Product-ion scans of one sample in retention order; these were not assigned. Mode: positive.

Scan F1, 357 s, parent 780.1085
184.0739=100
776.5811=18
775.5516=18
759.8868=17
623.5027=16
546.5181=15
752.5560=13
751.5696=13
749.0619=11
720.4642=11
753.5826=10
502.3153=10
773.2208=9
708.4547=8

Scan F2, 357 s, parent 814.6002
756.5496=100
814.5963=25
184.0739=21
627.5346=5
755.4430=4
755.4772=4
755.5154=4
784.5270=3
754.5096=3

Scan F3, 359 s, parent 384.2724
384.2723=100
162.9470=28
375.2675=26
262.2527=17
118.9225=5
222.0171=4
136.9292=4
184.0723=3
86.0984=2
253.1570=2
369.2607=2
292.2948=2
354.7363=2
104.1100=2

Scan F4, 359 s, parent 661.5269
520.5059=100
661.5269=71
502.4955=37
643.5125=19
502.5150=14
264.2688=12
184.0754=4
600.4914=3
280.2602=2

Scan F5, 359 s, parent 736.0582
736.0533=100
184.0732=24
552.5340=9
706.5355=5
676.5350=5
676.5110=5
546.5233=4
547.5247=4
732.5457=4
706.5104=3
528.5074=3
185.0795=3
522.5209=2
682.4481=2

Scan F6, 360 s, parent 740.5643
740.5634=100
184.0729=17
599.5018=15
681.5015=8
557.5034=3
692.4921=1
546.5358=1
711.0408=1
528.5186=1
556.4993=1
124.9992=1
680.4969=1

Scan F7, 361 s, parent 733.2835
184.0737=100
185.0767=10
125.0003=4
730.2321=4
86.0985=2

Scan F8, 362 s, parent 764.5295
623.5031=100
184.0733=88
337.2740=7
762.1529=4

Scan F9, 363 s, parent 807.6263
184.0738=100
185.0758=37
805.0118=17
125.0005=10
184.8557=5
86.0988=4
497.3416=2
184.9697=2

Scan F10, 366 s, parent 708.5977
708.5984=100
184.0733=33
185.0779=14
186.0780=11
187.0831=3
125.0014=2
98.9874=1

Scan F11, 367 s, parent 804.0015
184.0730=100
783.5663=37
782.5754=24
185.0748=14
784.5763=8
801.0142=6
782.5930=4
732.6320=4
801.1299=3
785.6700=2
86.0979=2

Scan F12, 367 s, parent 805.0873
621.4806=100
184.0739=90
745.4800=87
783.5680=21
745.4521=21
784.5969=15
803.0276=10
146.9833=10
621.5213=9
489.2595=8
746.4796=7
783.5976=3
619.5004=2

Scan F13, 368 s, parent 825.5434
184.0737=100
766.5501=54
550.3291=31
86.1016=18

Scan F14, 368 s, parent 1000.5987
806.5680=100
1000.6007=22
184.0742=10

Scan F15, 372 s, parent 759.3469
184.0737=100
185.0759=6
125.0005=6
86.0983=2

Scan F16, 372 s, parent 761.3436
184.0732=100
185.0761=35
186.0779=16
124.9998=6
86.0982=2

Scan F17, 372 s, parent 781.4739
184.0732=100
722.4783=56
598.4868=32
576.5046=24
598.5120=19
721.4733=15
758.5582=10
597.4817=8
721.5052=6
146.9792=5
124.9997=5
758.5835=4
86.0984=4
779.0723=3

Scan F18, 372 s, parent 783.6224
184.0736=100
185.0763=25
781.0825=8
125.0003=5
86.0985=2

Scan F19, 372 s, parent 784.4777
184.0735=100
185.0762=26
186.0770=10
124.9999=4

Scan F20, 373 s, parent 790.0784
478.3329=100
479.3280=75
527.3323=39
502.3369=38
526.3496=26

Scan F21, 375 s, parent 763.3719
184.0732=100
186.0785=47
185.0764=40
760.5855=26
623.5009=25
187.0785=12
125.0005=12
185.0934=5
188.0783=3
98.9844=3
86.0969=2

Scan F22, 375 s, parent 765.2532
623.5029=100
624.5037=66

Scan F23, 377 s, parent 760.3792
184.0737=100
185.0765=27
186.0779=9
125.0008=5
758.1644=4

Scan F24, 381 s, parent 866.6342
808.5822=100
184.0719=16
866.6300=16
606.5573=6
502.3289=3

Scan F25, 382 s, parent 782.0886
184.0742=100
125.0000=7
146.9874=6
759.5613=6
597.4786=3
104.1116=2

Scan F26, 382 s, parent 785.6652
184.0736=100
185.0757=37
783.0958=16
125.0005=9
184.8556=5
86.0987=3
184.9694=2
602.5198=2

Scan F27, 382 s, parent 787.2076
184.0734=100
785.5802=39
185.0763=31
186.0779=9
125.0014=8
784.1053=4
602.5189=3
579.5352=2
523.3639=2

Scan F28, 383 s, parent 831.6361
648.4996=100
772.4937=88
184.0745=46
626.5191=12
146.9813=9
828.8708=7
820.5947=7
647.5144=7
806.5648=7
773.5743=7
625.4991=7
780.5322=5
770.0532=5

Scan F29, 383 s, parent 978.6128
784.5834=100
978.6110=18
184.0733=11

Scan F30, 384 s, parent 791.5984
650.5208=100
184.0736=96
185.0777=14
551.3302=8
649.5108=7
789.1034=7
602.5227=5
649.5342=5
481.3489=4
789.0485=3

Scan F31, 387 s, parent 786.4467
184.0743=100
185.0773=27
186.0785=11
784.0991=6
125.0015=3

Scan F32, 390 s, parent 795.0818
184.0728=100
185.0797=26
735.4872=18
589.5139=10
611.5258=9
792.5671=8
186.0774=6
653.5460=5
736.5804=4
792.5895=4
611.4938=4
125.0001=4
735.5123=3
625.5232=2

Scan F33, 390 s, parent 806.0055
184.0730=100
784.5709=87
747.4949=36
786.5983=23
785.5898=18
185.0753=11
786.5726=5
185.0817=4

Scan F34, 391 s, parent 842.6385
784.5812=100
184.0736=17

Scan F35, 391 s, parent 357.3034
184.0751=100
236.2404=59
264.2642=48
124.9995=40
86.1085=5

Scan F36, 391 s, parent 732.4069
184.0735=100
185.0767=16
125.0025=4
714.6006=3

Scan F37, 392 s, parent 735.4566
184.0741=100
185.0768=16
125.0004=3
733.2416=3

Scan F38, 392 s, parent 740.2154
184.0742=100
185.0765=17
599.5013=12
124.9993=2

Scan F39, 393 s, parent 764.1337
579.5361=100
570.5241=17
184.0755=14
753.5939=8
734.5669=4
740.2380=2

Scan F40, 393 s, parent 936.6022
742.5726=100
936.5995=17
184.0735=14

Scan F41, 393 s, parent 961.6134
767.5793=100
961.6058=23
961.6255=19
184.0722=16
766.5723=13
576.2018=8

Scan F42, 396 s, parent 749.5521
386.2749=100
385.2729=80
184.0751=39
365.2631=33
608.5083=32
364.2605=32
508.2683=12
266.3096=5
93.0778=4
280.2771=4
266.2833=4
361.2807=4
117.0756=4
131.0839=4

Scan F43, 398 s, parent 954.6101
760.5837=100
954.6111=17
184.0733=12

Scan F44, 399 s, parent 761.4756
184.0734=100
185.0760=27
759.1702=8
125.0005=6
86.0985=3

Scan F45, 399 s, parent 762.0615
184.0734=100
185.0759=24
125.0002=6
759.1655=5
86.0988=3

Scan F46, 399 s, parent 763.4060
184.0731=100
185.0763=36
186.0775=18
125.0002=6
761.5880=4
187.0803=3
86.0972=2

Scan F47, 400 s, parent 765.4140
580.5362=100
579.5309=22
184.0742=12
186.0789=9
579.5587=6
185.0742=5
341.3060=3
762.6304=3
761.5829=3
582.0017=2
327.2854=2
187.0788=2
184.0904=2

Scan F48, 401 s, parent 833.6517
833.6491=100
184.0729=57
650.5114=6
774.4822=2
774.5044=2
124.9993=2
774.5431=1
185.0758=1

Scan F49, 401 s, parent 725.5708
362.2767=100
361.2738=81
364.2608=62
584.5105=50
365.2638=44
266.2868=7
707.5193=6
583.5066=6
279.2658=6
485.2808=5
484.2825=5
269.2310=4
267.2873=4
203.1767=4

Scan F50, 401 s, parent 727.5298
727.5391=100
586.5265=36
364.2831=16
363.2784=13
585.5170=13
366.2655=9
362.3020=8
365.2681=8
364.2558=7
362.2751=7
361.2683=6
367.2700=5
279.2635=4
130.0576=1

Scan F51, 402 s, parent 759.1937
184.0726=100
125.0013=6
185.0758=5
740.6346=4
86.0971=3
496.3365=3
756.1687=3

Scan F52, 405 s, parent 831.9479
184.0741=100
772.5620=71
810.5931=26
811.6109=19
648.5719=14
186.0777=13
185.0795=13
773.5894=9
773.6234=8
146.9787=7
831.9492=6
813.6725=6
648.5342=5
828.9837=4

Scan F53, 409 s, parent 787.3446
184.0739=100
125.0006=5
185.0764=3
86.0988=2

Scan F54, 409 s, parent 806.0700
806.0731=100
502.3306=32
506.3599=27
503.3257=15
507.3647=12
184.0750=11
663.4335=7
186.0732=7
603.5443=7
663.9208=5
521.8048=5
604.5540=2

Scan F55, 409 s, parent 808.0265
184.0726=100
787.6241=18
786.6149=18
787.5958=12
185.0780=8
749.4870=6
185.0896=6

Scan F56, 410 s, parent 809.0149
749.5107=100
625.5162=81
184.0733=40
603.5356=25
146.9837=23
806.0059=5
465.2410=4

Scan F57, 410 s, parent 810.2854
184.0741=100
808.0416=8
125.0016=4
524.3723=3
786.6128=2
526.3287=2

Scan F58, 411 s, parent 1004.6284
810.5963=100
1004.6334=17
184.0717=14
807.9995=3

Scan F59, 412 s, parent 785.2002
184.0728=100
185.0763=11
124.9994=5
782.0945=4
562.5533=3
86.1077=3
603.5271=2

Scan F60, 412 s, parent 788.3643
184.0735=100
185.0764=20
125.0005=6
785.1116=4
186.0775=3
86.0990=2

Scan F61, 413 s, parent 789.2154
184.0735=100
185.0764=29
186.0777=12
125.0010=6
786.1259=2
786.0868=2
86.0986=2

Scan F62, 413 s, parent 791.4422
184.0755=100
186.0782=79
651.5409=34
185.0758=26
126.0037=17
187.0836=15
606.5302=11
502.3351=10
603.5132=5

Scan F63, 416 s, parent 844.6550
786.5992=100
184.0734=18

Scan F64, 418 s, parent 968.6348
774.6014=100
968.6297=28
184.0732=12

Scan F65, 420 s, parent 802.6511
184.0735=100
744.5870=71
185.0775=21
603.5341=9
186.0777=8
775.6093=7
800.0594=5
800.0771=4

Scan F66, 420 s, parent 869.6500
811.6040=100
184.0731=15
810.5485=8
812.6206=7
810.5867=7
866.8155=3
811.5433=3
811.6642=3

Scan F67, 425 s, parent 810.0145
184.0729=100
750.5190=7
784.5853=6
626.5176=4
791.6409=4
626.5753=3
807.0851=3
750.5539=3
125.0080=2
750.5901=2

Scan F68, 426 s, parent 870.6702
812.6158=100
184.0729=14

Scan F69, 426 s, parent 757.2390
264.2700=100
282.2817=22
252.2715=20
184.0835=2

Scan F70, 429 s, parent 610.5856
610.5865=100
59.0649=25
575.4976=14
534.5203=7
313.2635=5
264.2708=4
608.6205=2
264.2607=1
312.2720=1

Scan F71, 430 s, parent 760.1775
184.0741=100
741.6218=5
125.0021=3

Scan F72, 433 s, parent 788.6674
184.0740=100
786.1161=15
125.0007=6
524.3696=3
86.0989=2

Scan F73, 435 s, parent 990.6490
184.0732=100
796.6191=61
811.6706=23
125.0011=18
990.6445=16
793.6566=9
166.0640=7
262.2566=5
811.6038=4
185.0709=3
610.5911=3
187.1284=3
734.5607=2
610.6072=2

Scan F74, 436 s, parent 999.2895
999.2814=100
371.1039=15
355.0717=12
372.1007=9
503.1050=9
356.0694=9
742.1884=8
964.2599=7
430.0913=6
504.1115=6
429.0903=6
964.2732=6
341.0137=4
445.1150=4

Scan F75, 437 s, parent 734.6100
184.0737=100
124.9984=9
104.1102=3
385.0128=3

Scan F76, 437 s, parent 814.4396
184.0733=100
185.0766=14
186.0770=6
125.0001=4
812.0300=2

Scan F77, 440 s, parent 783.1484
184.0735=100
589.1011=14

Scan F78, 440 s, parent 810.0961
184.0736=100
750.5569=82
626.5706=51
750.5811=44
626.6022=34
264.2800=7

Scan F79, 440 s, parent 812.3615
184.0738=100
793.6589=7
125.0008=7
617.9979=4
185.0758=4
794.6503=3
809.0952=3
86.0981=3

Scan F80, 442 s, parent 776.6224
776.6153=100
184.0735=29
185.0772=5
186.0783=4
385.2729=3
733.5232=2
392.2935=2
635.5299=2
774.1818=1
614.6008=1
508.2779=1
774.1575=1

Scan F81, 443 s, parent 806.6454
184.0733=100
626.5840=11
185.0762=6
665.5869=6
747.5934=6
747.4867=5
628.6003=5
264.2703=3
804.1746=3
777.1034=3
623.6116=3
623.5034=3
804.1000=2
665.5639=2

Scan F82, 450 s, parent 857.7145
799.6649=100
857.7076=42
184.0730=24
831.6567=4
798.5107=3
797.6121=3
195.0345=2
827.6166=2
185.0768=2

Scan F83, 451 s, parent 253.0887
195.0355=100
116.9691=71
59.0646=42
253.0864=8
134.9781=5
114.9545=3
152.9883=3
88.9370=2

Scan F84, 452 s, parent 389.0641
195.0364=100
116.9691=34
371.0539=16
134.9796=4
389.0655=4
152.9885=2

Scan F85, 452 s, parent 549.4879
549.4870=100
116.9682=18
195.0347=2

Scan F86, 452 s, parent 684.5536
684.5488=100
339.2900=96
649.5143=60
667.5248=43
385.2712=15
311.2348=15
293.2281=6
195.0344=6
215.1482=5
201.1665=5
667.5593=5
129.0678=3
67.0543=3

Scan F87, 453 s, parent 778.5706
778.5702=100
387.2933=25
743.6203=23
392.2926=18
420.3271=10
637.5469=8
359.2577=5
637.5866=5
184.0731=5
473.3407=3
420.3186=2
387.2715=2
361.2730=1
133.0907=1

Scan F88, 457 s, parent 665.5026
609.3970=100
553.3334=77
497.2711=72
496.2683=53
552.3301=28
608.3989=25
441.2083=19
440.2077=16
495.2654=10
551.3232=7
384.1447=6
552.3571=5
385.1479=4
328.0837=4

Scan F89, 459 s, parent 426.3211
426.3164=100
162.9468=24
417.3110=12
264.2643=9
411.3130=8
222.0174=6
307.2008=5
417.3354=5
118.9216=3
86.1003=2
184.0706=1

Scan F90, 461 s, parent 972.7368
954.7308=100
972.7359=74
630.6265=48
874.6744=39
630.5994=34
184.0721=31
264.2626=3

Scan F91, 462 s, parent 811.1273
627.5837=100
751.5797=52
751.6037=23
751.6371=15
750.5594=11
86.0974=9
811.1184=8
808.1102=4
184.0720=4
626.5706=3

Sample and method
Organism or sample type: Homo sapiens
Study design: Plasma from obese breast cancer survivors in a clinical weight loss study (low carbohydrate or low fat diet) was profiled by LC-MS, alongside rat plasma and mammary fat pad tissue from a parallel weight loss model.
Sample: method: QTOF positive mode; material: plasma
Study: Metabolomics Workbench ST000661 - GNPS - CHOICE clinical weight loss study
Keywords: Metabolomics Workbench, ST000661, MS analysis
